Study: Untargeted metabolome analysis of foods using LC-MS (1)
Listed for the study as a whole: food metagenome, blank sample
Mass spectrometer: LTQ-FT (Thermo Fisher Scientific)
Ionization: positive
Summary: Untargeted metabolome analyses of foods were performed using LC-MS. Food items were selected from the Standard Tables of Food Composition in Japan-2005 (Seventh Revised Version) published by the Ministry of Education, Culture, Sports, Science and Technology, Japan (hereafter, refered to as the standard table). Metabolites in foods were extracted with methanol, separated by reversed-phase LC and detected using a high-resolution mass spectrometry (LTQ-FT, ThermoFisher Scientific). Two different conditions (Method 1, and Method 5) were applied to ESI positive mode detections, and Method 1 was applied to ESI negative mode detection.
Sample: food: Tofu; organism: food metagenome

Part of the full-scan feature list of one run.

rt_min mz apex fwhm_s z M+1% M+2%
50.06 973.503 4.8e4 18 - - -
50.06 1077.551 3.5e4 30 1 51 -
50.06 964.819 1.9e4 30 - - -
50.14 648.317 1.4e5 20 2 57 -
50.14 631.296 1.0e5 18 2 65 -
50.14 1252.636 9.6e4 18 - - -
50.14 1261.600 2.9e4 20 1 74 -
50.23 596.161 1.6e5 42 - - -
50.23 1097.243 1.5e5 22 1 58 22
50.23 385.077 1.0e5 42 1 17 -
50.23 561.124 9.4e4 39 1 23 8
50.23 403.087 8.8e4 42 1 16 -
50.23 1296.652 1.9e4 24 - - -
50.28 537.124 8.1e4 43 1 32 -
50.28 1157.263 5.3e4 29 1 68 -
50.28 795.347 3.6e4 13 - - -
50.28 960.516 2.8e4 16 - - -
50.28 893.304 2.6e4 18 - - -
50.28 1128.255 2.2e4 23 - - -
50.28 1250.625 1.9e4 16 - - -
50.31 656.182 8.0e4 41 1 35 -
50.31 1150.578 3.4e4 23 - - -
50.35 621.145 7.8e4 21 1 29 -
50.35 1089.553 5.5e4 13 - - -
50.35 813.464 5.2e4 21 - - -
50.35 979.309 2.4e4 13 - - -
50.35 387.165 2.4e4 19 - - -
50.35 611.308 2.2e4 13 - - -
50.35 628.333 1.9e4 10 - - -
50.39 665.281 9.8e4 26 1 47 -
50.39 1119.556 2.6e4 22 - - -
50.39 657.313 2.2e4 13 - - -
50.45 461.202 1.1e5 17 1 24 -
50.45 613.286 1.0e5 14 1 29 -
50.45 556.148 7.3e4 17 - - -
50.45 921.399 6.1e4 12 - - -
50.45 555.141 4.9e4 19 - - -
50.45 709.254 4.8e4 15 - - -
50.45 938.423 4.6e4 12 - - -
50.45 630.310 3.7e4 14 - - -
